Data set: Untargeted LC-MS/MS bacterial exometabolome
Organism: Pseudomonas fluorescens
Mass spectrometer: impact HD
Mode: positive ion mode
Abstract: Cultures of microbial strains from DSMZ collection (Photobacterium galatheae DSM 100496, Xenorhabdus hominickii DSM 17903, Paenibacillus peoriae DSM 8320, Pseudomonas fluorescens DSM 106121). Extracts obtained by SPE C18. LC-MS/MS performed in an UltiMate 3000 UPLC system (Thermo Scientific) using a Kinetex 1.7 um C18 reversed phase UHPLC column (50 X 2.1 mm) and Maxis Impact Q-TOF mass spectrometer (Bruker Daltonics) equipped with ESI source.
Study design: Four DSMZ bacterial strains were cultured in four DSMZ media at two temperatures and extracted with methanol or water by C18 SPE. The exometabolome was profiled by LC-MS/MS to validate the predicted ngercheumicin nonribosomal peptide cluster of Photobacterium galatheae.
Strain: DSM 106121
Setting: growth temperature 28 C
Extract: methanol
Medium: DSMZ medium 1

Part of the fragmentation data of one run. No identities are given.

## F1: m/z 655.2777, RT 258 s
+++, >30% at m/z 655.278.
+, <10% at m/z 338.093,244.109,337.089,70.015,101.026,120.039,86.049,141.067,72.030,597.275,199.120,215.109,227.093,344.169,545.250,129.063,302.083.

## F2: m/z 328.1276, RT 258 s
+++, >30% at m/z 298.116,268.101,238.085.
++, 10-30% at m/z 245.096,275.110,259.094,149.028,257.098,299.116,229.079,289.110,227.086.
+, <10% at m/z 269.105,209.093,232.087,250.094,258.101,104.989.

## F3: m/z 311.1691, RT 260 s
+++, >30% at m/z 209.090.
++, 10-30% at m/z 153.020,210.093,111.001,237.089,191.078,181.094.
+, <10% at m/z 105.027,186.011,163.079,134.956,149.025,108.987,84.033,98.932,238.088,211.098,119.042.

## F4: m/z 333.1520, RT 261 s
+++, >30% at m/z 149.024.
++, 10-30% at m/z 104.989,150.028.
+, <10% at m/z 133.983,234.135,194.974,169.042,95.041,93.026,331.199,105.991,162.992,212.982,110.032.

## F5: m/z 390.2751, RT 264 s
+++, >30% at m/z 376.249.
++, 10-30% at m/z 302.169.
+, <10% at m/z 377.253,226.193,292.185,293.169,209.101,209.165,244.205.

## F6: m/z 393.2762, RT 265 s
+++, >30% at m/z 376.249.
++, 10-30% at m/z 377.252,302.170,292.184.
+, <10% at m/z 293.170,209.102,378.255,303.174,275.156,218.103.

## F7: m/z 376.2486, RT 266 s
+++, >30% at m/z 376.248,292.185,302.170.
++, 10-30% at m/z 209.102,293.171,275.156.
+, <10% at m/z 218.105,208.118,303.173,358.237,294.174,219.088,125.031,126.016,210.105,274.171,343.212,276.160.

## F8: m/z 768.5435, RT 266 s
+++, >30% at m/z 376.249,398.231.
++, 10-30% at m/z 377.251,394.261.
+, <10% at m/z 393.277,399.234,453.198,395.263,378.253,457.182.

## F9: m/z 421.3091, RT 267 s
+++, >30% at m/z 376.248.
++, 10-30% at m/z 341.194,337.221,394.262,377.251,292.186.
+, <10% at m/z 302.175,317.192,107.923,419.214,275.148,395.261,110.028,222.060,384.238,293.168,359.219,294.170.

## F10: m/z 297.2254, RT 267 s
+++, >30% at m/z 93.024,107.042,95.040,81.021,121.061,135.043,109.058,79.004,135.079.
++, 10-30% at m/z 149.061,91.007,131.047,105.026,67.001,145.065,219.186,111.002,121.024.

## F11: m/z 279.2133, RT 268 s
+++, >30% at m/z 93.023,91.007,81.021,95.039,107.042,79.006,98.930,121.061,135.045,119.046.
++, 10-30% at m/z 105.025,135.080,131.048,116.946,163.081,149.061,121.027,109.059.

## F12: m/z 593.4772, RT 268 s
+++, >30% at m/z 279.212,297.226,261.201,243.191.
++, 10-30% at m/z 137.094,95.039,219.186,123.077,109.060,181.092,280.217,121.061,135.041,167.075,337.219,335.173,238.112,139.037.

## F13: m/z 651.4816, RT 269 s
+++, >30% at m/z 337.222.
++, 10-30% at m/z 338.253,338.224,337.090.
+, <10% at m/z 398.228,339.254,338.096,319.207,335.206,359.204,335.173.

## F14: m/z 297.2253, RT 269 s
+++, >30% at m/z 93.024,95.040,107.042,121.061,79.005,109.058,135.043,81.021,105.027,135.079.
++, 10-30% at m/z 131.048,121.024,149.061,133.064,91.006,159.083,111.002,67.002.

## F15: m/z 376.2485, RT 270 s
+++, >30% at m/z 376.248,292.185.
++, 10-30% at m/z 302.170,209.102,293.183,275.156.
+, <10% at m/z 218.106,208.119,210.101,274.169,276.161,126.017,125.031,358.237,149.024,294.169,359.239,303.170.

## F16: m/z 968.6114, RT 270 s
+++, >30% at m/z 596.401,326.255,525.362,200.074,695.473,582.391,271.119.
++, 10-30% at m/z 597.407,572.299,643.342,752.492,356.181,681.462,217.092,274.120,397.296,444.243,370.201.

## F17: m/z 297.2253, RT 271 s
+++, >30% at m/z 93.024,107.043,121.062,95.039,81.021,109.058,91.007,135.043,149.062,135.079.
++, 10-30% at m/z 131.048,119.045,133.063,147.082,145.064,67.002,243.189,79.005.

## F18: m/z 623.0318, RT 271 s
+++, >30% at m/z 623.032,540.002,477.984,558.012.
++, 10-30% at m/z 475.988,393.959,455.979,415.964,413.966.
+, <10% at m/z 541.000,331.939,351.950,289.926,353.942,457.973,333.937.

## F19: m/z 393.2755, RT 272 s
+++, >30% at m/z 376.248.
++, 10-30% at m/z 377.248,148.986,292.185,293.167,317.192,371.201,335.181,302.170.
+, <10% at m/z 110.030,353.189,341.190,178.102,231.106,240.107,331.173.

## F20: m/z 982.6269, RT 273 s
+++, >30% at m/z 596.401,695.474,766.510,326.255,525.360,597.404.
++, 10-30% at m/z 767.516,217.093,370.196,271.121,200.076,696.475,441.239,298.257,397.296,299.155.
+, <10% at m/z 526.364,353.167.

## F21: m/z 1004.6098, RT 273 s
+++, >30% at m/z 1004.610.
+, <10% at m/z 942.618,1002.529,594.331,986.621,525.362,903.548,943.606,960.584,597.406,572.709,437.182.

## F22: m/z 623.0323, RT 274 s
+++, >30% at m/z 623.030,540.003,477.982.
++, 10-30% at m/z 558.014,475.987,455.981,541.005,393.960.
+, <10% at m/z 415.962,331.940,413.968,351.946,457.979,289.924,353.942,287.929,478.980,291.919.

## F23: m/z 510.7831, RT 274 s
+++, >30% at m/z 365.268,139.050.
++, 10-30% at m/z 165.033,366.271,460.257,479.785,510.782,347.257.
+, <10% at m/z 480.282,460.758,166.038,353.207,368.161,388.728,378.684,471.268,181.066,461.258.

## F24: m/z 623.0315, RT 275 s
+++, >30% at m/z 623.032,540.003.
++, 10-30% at m/z 477.984,558.014,475.986,393.960,455.981,415.964.
+, <10% at m/z 413.967,541.004,351.948,289.926,331.940,353.943,457.981,559.014.

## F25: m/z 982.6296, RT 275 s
+++, >30% at m/z 596.402,695.474,766.511,525.364,326.255,370.197.
++, 10-30% at m/z 271.120,217.093,767.519,696.477,597.406,200.075,441.237,526.365,397.299,288.137,414.323,458.251.

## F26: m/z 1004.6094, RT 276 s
+++, >30% at m/z 1004.609.
+, <10% at m/z 1002.597,903.562,321.174,211.112,1001.530.

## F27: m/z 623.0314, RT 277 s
+++, >30% at m/z 623.032,540.003.
++, 10-30% at m/z 558.014,477.983,475.988,393.960,455.980.
+, <10% at m/z 541.007,413.966,415.963,331.938,351.946,289.926,457.973,559.020.

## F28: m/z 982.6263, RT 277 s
+++, >30% at m/z 596.402,695.475,766.510,525.361,767.516,597.406,326.254.
++, 10-30% at m/z 370.197,271.121,696.474,217.092,441.235,200.076,459.249,526.365,657.356,579.370.
+, <10% at m/z 768.514.

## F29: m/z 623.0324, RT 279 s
+++, >30% at m/z 623.032,540.003,477.983,558.013.
++, 10-30% at m/z 475.988,455.980,393.960,415.966,413.970.
+, <10% at m/z 331.938,541.005,351.946,457.977,289.925,478.981,333.934,559.017,329.945.

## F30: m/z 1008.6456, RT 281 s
+++, >30% at m/z 622.418,721.490,792.526,551.377,370.197,352.272.
++, 10-30% at m/z 271.120,793.528,722.496,441.238,623.427,217.091,200.077,794.539,423.310,624.435.
+, <10% at m/z 459.245,552.384.

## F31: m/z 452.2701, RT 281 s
+++, >30% at m/z 311.242.
++, 10-30% at m/z 312.247,280.241.
+, <10% at m/z 110.028,281.244,83.037,83.994,153.093,136.037,237.201,153.059,107.043,191.041,349.206,129.065,449.259.

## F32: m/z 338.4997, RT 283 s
+++, >30% at m/z 110.029,244.143,147.078,70.012,129.063.
++, 10-30% at m/z 215.960,104.948,336.108,266.139,186.966,252.945,130.046,83.996,262.956,197.946,292.974,120.044,237.119.

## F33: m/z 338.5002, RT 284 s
+++, >30% at m/z 110.030,244.143,147.076,129.065,215.958,104.952,198.965.
++, 10-30% at m/z 197.946,266.141,292.968,128.033,217.108,70.013,130.047,218.110,182.079,240.119,179.932.

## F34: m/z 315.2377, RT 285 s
+++, >30% at m/z 225.019.
++, 10-30% at m/z 223.040,149.024,227.012,226.019,299.043.
+, <10% at m/z 194.973,207.008,134.960,281.030,98.930,283.015,224.036,212.981,208.982,176.959,104.993,284.012.

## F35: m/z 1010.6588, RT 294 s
+++, >30% at m/z 624.434,794.543,723.507,354.288,625.438,553.391.
++, 10-30% at m/z 217.094,370.195,200.075,271.121,795.543,724.510,441.241,554.400,442.357,353.168,326.291.
+, <10% at m/z 425.332.

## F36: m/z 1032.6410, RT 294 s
+++, >30% at m/z 1032.644.
+, <10% at m/z 595.191.

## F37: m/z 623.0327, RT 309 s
+++, >30% at m/z 623.032,540.003,558.013.
++, 10-30% at m/z 477.984,475.988,455.981,393.961,413.968,415.962,331.940.
+, <10% at m/z 351.945,457.976,541.006,353.943,289.924.

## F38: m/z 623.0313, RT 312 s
+++, >30% at m/z 623.034,540.003,477.984,558.014.
++, 10-30% at m/z 393.960,475.988,455.980,415.962,413.967.
+, <10% at m/z 331.939,541.007,289.925,351.947,353.943,559.017,457.975,291.919,478.979.

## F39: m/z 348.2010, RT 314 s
+++, >30% at m/z 348.202.
++, 10-30% at m/z 104.948.
+, <10% at m/z 293.129,137.059,107.042.

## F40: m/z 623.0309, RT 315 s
+++, >30% at m/z 623.032,540.002.
++, 10-30% at m/z 477.982,558.014,475.987,393.960,413.967.
+, <10% at m/z 415.964,455.979,541.005,331.938,373.953,478.981,559.013,351.946,457.974.

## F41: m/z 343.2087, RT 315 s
+++, >30% at m/z 122.056,196.069,136.038,343.207,150.058,141.055.
++, 10-30% at m/z 168.070,214.082,186.083,123.061,154.052,178.053,104.947.
+, <10% at m/z 197.073,142.055,123.041,151.060,104.989.

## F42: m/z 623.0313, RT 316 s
+++, >30% at m/z 623.032,540.003,477.983,558.014.
++, 10-30% at m/z 393.960,475.987,455.981,415.964,541.007.
+, <10% at m/z 413.967,331.938,289.923,351.943,291.921,457.977,269.916,353.944,343.207.

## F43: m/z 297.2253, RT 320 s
+++, >30% at m/z 125.056,95.040,121.060,81.022,93.023,153.092,107.044.
++, 10-30% at m/z 83.001,135.079,251.215,181.127,97.019,109.059,97.055,91.007,69.018,79.004,279.214.

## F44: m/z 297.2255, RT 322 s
+++, >30% at m/z 125.057,95.039,135.079,93.023.
++, 10-30% at m/z 181.129,121.061,81.020,83.001,163.115,107.042,153.090,279.212,109.058,251.217,79.003,149.098,131.046.
+, <10% at m/z 97.019.

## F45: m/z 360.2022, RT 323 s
+++, >30% at m/z 360.203.
+, <10% at m/z 304.134,163.040,110.028,116.922,123.075,273.096,342.205,231.068.

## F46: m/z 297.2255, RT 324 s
+++, >30% at m/z 125.057,121.061,95.040,135.078.
++, 10-30% at m/z 93.024,109.058,81.021,181.128,79.005,83.001,107.042,97.019,251.215,153.093,97.057,149.097,163.115.
+, <10% at m/z 123.079.

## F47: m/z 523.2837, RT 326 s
+++, >30% at m/z 523.284.
++, 10-30% at m/z 520.258.
+, <10% at m/z 521.267,360.203,467.219,309.146,468.215,123.004,362.219,228.961,469.217,151.042,184.042,280.062,232.105,312.137,155.000,217.075.

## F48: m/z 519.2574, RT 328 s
+++, >30% at m/z 519.257.
++, 10-30% at m/z 517.369.
+, <10% at m/z 297.082,161.026,279.068,363.162,183.036,181.019,239.104,207.039,253.052,225.052,209.053,427.224,227.104,353.152,428.222,128.914.

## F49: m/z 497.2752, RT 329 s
+++, >30% at m/z 497.274.
++, 10-30% at m/z 441.210.
+, <10% at m/z 104.949,186.965,235.030,227.108,442.217,183.039,365.166,443.220,253.032,343.209,191.040.

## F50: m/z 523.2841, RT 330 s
+++, >30% at m/z 523.284.
++, 10-30% at m/z 520.262.
+, <10% at m/z 521.260,467.220,343.207,468.223,519.254,81.019,479.254,321.223,165.105,223.032,261.100,104.950,132.947.

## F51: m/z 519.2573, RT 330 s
+++, >30% at m/z 519.258.
+, <10% at m/z 517.367,297.081,343.207,253.050,161.025,181.020,207.037,209.052,467.215,239.108,427.221,171.036,235.038,251.071,428.226,183.035,263.108.

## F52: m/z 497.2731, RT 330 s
+++, >30% at m/z 497.274,441.208.
+, <10% at m/z 343.208,104.948,133.028,161.027,225.053,297.076,186.964,175.002,179.041,344.215,251.072,183.035,209.053,235.036,227.101,419.205.

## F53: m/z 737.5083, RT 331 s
+++, >30% at m/z 737.506.
++, 10-30% at m/z 198.946,343.206.
+, <10% at m/z 519.264,551.503,344.213,181.964,435.217,163.973,498.228,523.275,162.019,194.972,244.927,649.462,140.030.

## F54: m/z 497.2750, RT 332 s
+++, >30% at m/z 497.274.
++, 10-30% at m/z 441.209.
+, <10% at m/z 442.216,362.179,385.144,364.164,365.161,308.096,343.209,235.023,80.896,366.172,178.093,443.217,386.142,251.102,181.020,337.092.

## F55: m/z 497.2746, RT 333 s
+++, >30% at m/z 497.274.
++, 10-30% at m/z 441.209.
+, <10% at m/z 442.215,365.169,385.147,364.169,443.213,308.095,251.023,128.915,207.079,186.968,336.171,104.948,386.149,183.035,309.098,362.184.

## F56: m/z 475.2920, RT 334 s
+++, >30% at m/z 307.093,363.161,251.025.
++, 10-30% at m/z 364.164,308.098.
+, <10% at m/z 252.028,473.340,419.228,309.098,365.168,269.037.

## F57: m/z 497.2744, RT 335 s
+++, >30% at m/z 497.275.
++, 10-30% at m/z 441.209.
+, <10% at m/z 442.214,385.139,104.951,365.166,437.204,481.308,268.982,308.096,129.064,128.914,271.035,419.195,343.209,225.085,235.034.

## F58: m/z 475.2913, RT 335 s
+++, >30% at m/z 307.092,363.160,251.026.
++, 10-30% at m/z 308.098,364.164,252.031.
+, <10% at m/z 473.333,419.222,325.105,365.171,475.288,104.949,309.102,381.174,147.079,228.958,162.016.

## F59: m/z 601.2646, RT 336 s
+++, >30% at m/z 519.258,520.260.
+, <10% at m/z 521.257,599.377,343.204,599.340.

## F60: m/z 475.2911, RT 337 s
+++, >30% at m/z 307.092,251.025,363.160.
++, 10-30% at m/z 364.166,308.094,473.340.
+, <10% at m/z 419.221,252.032,128.913,104.947,147.083,144.947,217.107,269.042,315.170,228.968,420.114.

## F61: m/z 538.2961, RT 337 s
+++, >30% at m/z 497.274,498.277.
++, 10-30% at m/z 309.150,363.161,151.041,307.089,441.211,312.139,184.039,364.168.
+, <10% at m/z 165.061,499.287,128.917,292.094,295.138,280.149,282.254,138.026.

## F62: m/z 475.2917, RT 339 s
+++, >30% at m/z 307.092,363.159,251.025.
++, 10-30% at m/z 473.330,364.168,308.094,419.230.
+, <10% at m/z 252.033,228.959,269.036,186.965,475.296,123.004,207.122.

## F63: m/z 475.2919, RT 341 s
+++, >30% at m/z 363.158,307.092,251.025.
++, 10-30% at m/z 308.095,252.030,364.161,104.948,186.967.
+, <10% at m/z 473.324,128.913,228.964,175.004,147.080,244.930,80.899,223.067,411.031,433.312.

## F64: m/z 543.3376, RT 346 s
+++, >30% at m/z 407.231,543.338.
++, 10-30% at m/z 408.234.
+, <10% at m/z 409.234,541.322,487.275,232.108.

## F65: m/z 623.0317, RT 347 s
+++, >30% at m/z 623.033,540.002,477.984,558.013.
++, 10-30% at m/z 393.959,475.989,413.967,415.962,455.980,543.336.
+, <10% at m/z 407.232,331.938,351.948,541.007,228.960.

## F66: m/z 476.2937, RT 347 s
+++, >30% at m/z 476.293.
++, 10-30% at m/z 474.279,363.158,251.025.
+, <10% at m/z 307.093,420.227,418.212,299.044,421.230,228.960,364.163,223.037,225.018,308.097,419.222,186.969,252.031,128.916.

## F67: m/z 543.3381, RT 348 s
+++, >30% at m/z 407.231,543.338.
++, 10-30% at m/z 408.234.
+, <10% at m/z 476.292,232.106,322.169,487.272,409.240,321.167,279.138,228.959,488.278,396.249,151.036.

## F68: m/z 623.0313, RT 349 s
+++, >30% at m/z 623.032,540.003.
++, 10-30% at m/z 477.982,558.012,475.986,455.981,393.959,415.960,541.007.
+, <10% at m/z 476.290,407.232,413.967,543.341,289.926,228.962,559.013,307.134,353.942.

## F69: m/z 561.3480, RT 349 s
+++, >30% at m/z 561.348.
++, 10-30% at m/z 476.293,477.298.
+, <10% at m/z 389.231,505.283,478.301,418.215,506.282,362.144,519.257,491.306,361.163,559.329,417.229,390.228,236.103,128.915,431.207.

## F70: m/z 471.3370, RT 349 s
+++, >30% at m/z 250.086.
++, 10-30% at m/z 178.091,222.088,176.076,248.070,149.061,206.055,251.090,204.074,418.213.
+, <10% at m/z 268.096,224.067,240.100,136.039,151.077,202.059,179.096,154.052.

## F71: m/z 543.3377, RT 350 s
+++, >30% at m/z 407.231,543.338.
++, 10-30% at m/z 408.234.
+, <10% at m/z 476.292,409.239,232.107,322.171,228.962.

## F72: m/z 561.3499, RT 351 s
+++, >30% at m/z 561.349.
++, 10-30% at m/z 476.293,477.296.
+, <10% at m/z 389.232,505.284,128.914,420.236,491.315,519.260,558.363,478.296,361.160,417.227,474.279,559.515,408.235,407.237,390.219.

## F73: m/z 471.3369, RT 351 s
+++, >30% at m/z 250.086,248.070,206.055,178.091,176.076,418.210.
++, 10-30% at m/z 222.088,251.091,149.062,202.060,204.076.
+, <10% at m/z 151.076,240.104,266.081,251.023,230.061,249.072,136.038.

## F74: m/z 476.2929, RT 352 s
+++, >30% at m/z 476.292,474.277.
+, <10% at m/z 307.092,418.212,420.229,251.025,363.162,407.229,421.232,419.208,305.156.
